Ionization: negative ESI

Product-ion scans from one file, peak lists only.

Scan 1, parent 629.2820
ProductMz  Abundance
113.0285  230
121.0528  104
125.0230  421
144.0590  120
147.0099  178
187.0960  149
267.1202  1000
283.2014  146
284.0382  207
293.1154  107
299.0556  210
314.0724  104
327.2270  113
333.1956  256
359.2615  155
372.1746  204
376.1888  136
386.1707  184
391.1852  149
392.1938  139
398.1719  168
400.1657  162

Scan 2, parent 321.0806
ProductMz  Abundance
110.9958  377
148.8434  779
149.0484  753
157.0276  506
197.0452  1000
226.0349  480

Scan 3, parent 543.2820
ProductMz  Abundance
112.0191  376
121.0289  515
171.1039  396
176.9615  990
183.0316  1000
199.1409  544
219.1125  426
313.1617  386

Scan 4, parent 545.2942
ProductMz  Abundance
125.0244  642
125.0523  289
135.1254  114
153.0028  170
157.0910  128
163.0920  168
166.0910  156
169.1275  375
171.0582  109
171.1090  99
183.9465  128
188.0727  133
197.1191  1000
205.1070  319
238.1142  119
255.0262  109
272.0841  123
283.0316  217
291.1964  336
299.0287  133
300.0416  205
330.2296  153

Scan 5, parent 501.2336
ProductMz  Abundance
125.0246  268
141.0511  78
191.1332  150
210.0905  169
227.0229  233
255.0293  292
274.1550  164
283.0393  1000
284.0475  249
293.1025  121
325.2734  131
342.1143  139
431.1404  268

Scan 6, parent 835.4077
ProductMz  Abundance
100.9357  124
113.0299  242
116.9305  1000
140.9132  228
217.0750  58
298.0479  56
359.9650  112
634.2001  65
635.3991  163
701.3313  66
706.8683  55
711.4283  85
715.3180  61
733.3301  174
734.3154  146
751.3706  59
752.3446  70
757.3427  66
774.3792  77
775.3732  123
793.3399  153
794.3538  129

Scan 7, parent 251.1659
ProductMz  Abundance
209.0705  1000

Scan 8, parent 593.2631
ProductMz  Abundance
106.9836  62
122.9736  93
125.0135  84
134.9775  145
136.9878  58
148.9921  287
152.9863  294
164.9869  458
206.9983  252
225.0081  1000
241.0112  116
243.0264  48
299.0460  383
315.0424  122
371.0607  456
385.0825  247
399.1118  122
413.1124  112
427.1244  115
455.1591  136
495.2309  79
593.2651  390

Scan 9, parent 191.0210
ProductMz  Abundance
103.6335  360
125.4539  400
128.7022  1000
145.8409  453
168.1639  547
168.5154  520

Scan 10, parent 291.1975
ProductMz  Abundance
103.9488  343
106.0517  229
121.0361  257
121.8475  307
140.9379  443
156.9988  343
160.9873  300
163.0730  207
164.9488  200
170.1114  486
174.8074  407
179.1464  443
182.0375  850
210.0373  243
211.0445  364
212.7590  407
214.0684  407
225.2203  214
239.8692  307
243.0238  300
244.7421  571
249.1607  1000

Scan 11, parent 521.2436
ProductMz  Abundance
125.0255  1000
131.0608  165
150.9950  143
153.0078  797
161.0482  117
167.1518  187
171.0069  232
182.1631  327
183.1349  111
190.1023  165
223.1378  111
235.1701  102
251.2375  117
275.2086  435
294.2386  140
302.1777  229
314.0329  216
346.1404  111
357.1201  216
358.1190  127

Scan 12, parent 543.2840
ProductMz  Abundance
112.0191  376
121.0289  515
171.1039  396
176.9615  990
183.0316  1000
199.1409  544
219.1125  426
313.1617  386

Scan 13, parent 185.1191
ProductMz  Abundance
117.9315  1000

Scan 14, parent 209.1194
ProductMz  Abundance
113.4000  433
115.6315  505
131.1652  711
135.5725  557
164.1275  1000
175.7551  608
180.6574  371

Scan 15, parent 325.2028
ProductMz  Abundance
214.2536  1000
221.0167  845
229.0570  776
259.1049  638

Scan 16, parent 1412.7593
ProductMz  Abundance
941.5074  1000

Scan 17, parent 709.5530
ProductMz  Abundance
169.0656  276
187.0980  346
211.1457  339
219.1060  286
243.1600  353
293.2134  537
297.0383  484
297.3549  322
311.2263  276
327.2314  665
357.1866  382
368.0873  1000
392.7117  290
396.1447  286
433.2961  841
434.3108  420
435.2944  360
458.3376  375
475.3571  276
539.8218  318
631.4109  290
650.1447  466

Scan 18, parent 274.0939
ProductMz  Abundance
164.0373  1000

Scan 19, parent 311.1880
ProductMz  Abundance
121.0272  1000
135.0606  453
136.0547  42
149.0642  183
155.1109  59
167.1577  59
183.0420  126
185.0253  87
196.2371  58
198.0273  60
211.0467  60
211.2050  53
219.1383  187
221.1535  58
226.0309  59
235.7592  41
247.1690  376
249.1884  70
255.0269  641
275.1688  349
294.7556  42

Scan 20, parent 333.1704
ProductMz  Abundance
121.0314  64
122.0369  110
135.0448  132
136.0561  82
155.1071  66
203.1801  69
217.1228  84
219.1374  285
221.1962  320
247.1708  1000

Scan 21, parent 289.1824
ProductMz  Abundance
120.0554  923
127.0772  1000

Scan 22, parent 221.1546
ProductMz  Abundance
149.0590  1000

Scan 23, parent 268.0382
ProductMz  Abundance
113.0426  94
132.0216  193
139.0574  104
141.0353  128
151.0056  43
153.9746  48
154.0434  70
155.0503  144
167.0515  692
169.0313  97
178.0422  90
182.0388  246
183.0468  477
195.0437  474
210.0314  267
211.0442  1000
239.0358  281

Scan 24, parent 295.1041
ProductMz  Abundance
147.0839  800
256.2194  1000

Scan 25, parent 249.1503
ProductMz  Abundance
100.3003  757
100.4382  915
102.3085  386
120.3762  372
134.5165  514
135.6173  800
153.6297  514
155.7968  1000
181.5551  414
206.7332  372
217.9829  471

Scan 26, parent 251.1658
ProductMz  Abundance
102.8700  1000
212.2976  812

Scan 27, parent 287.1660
ProductMz  Abundance
141.0980  1000
240.9928  750

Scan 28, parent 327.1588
ProductMz  Abundance
107.0482  315
119.0520  169
131.0513  187
133.0655  155
135.0766  1000
143.1235  279
147.0509  169
159.0453  247
159.0783  653
170.0085  333
171.0982  233
175.1083  461
187.0819  160
189.1318  155
203.1425  375
204.1504  192
207.1007  183
211.0572  269
225.1318  347
231.1082  210
241.1619  429
285.2535  160

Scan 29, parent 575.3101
ProductMz  Abundance
171.1053  212
183.1393  125
195.1414  269
211.1349  45
223.1322  162
231.2164  72
235.1720  100
253.0949  56
275.2025  573
293.2205  1000

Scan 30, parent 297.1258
ProductMz  Abundance
106.0674  286
121.0569  141
132.0174  49
134.0632  1000
136.0778  516
141.0380  71
154.0366  43
182.0370  75
199.0439  41
211.0448  56
227.0343  75
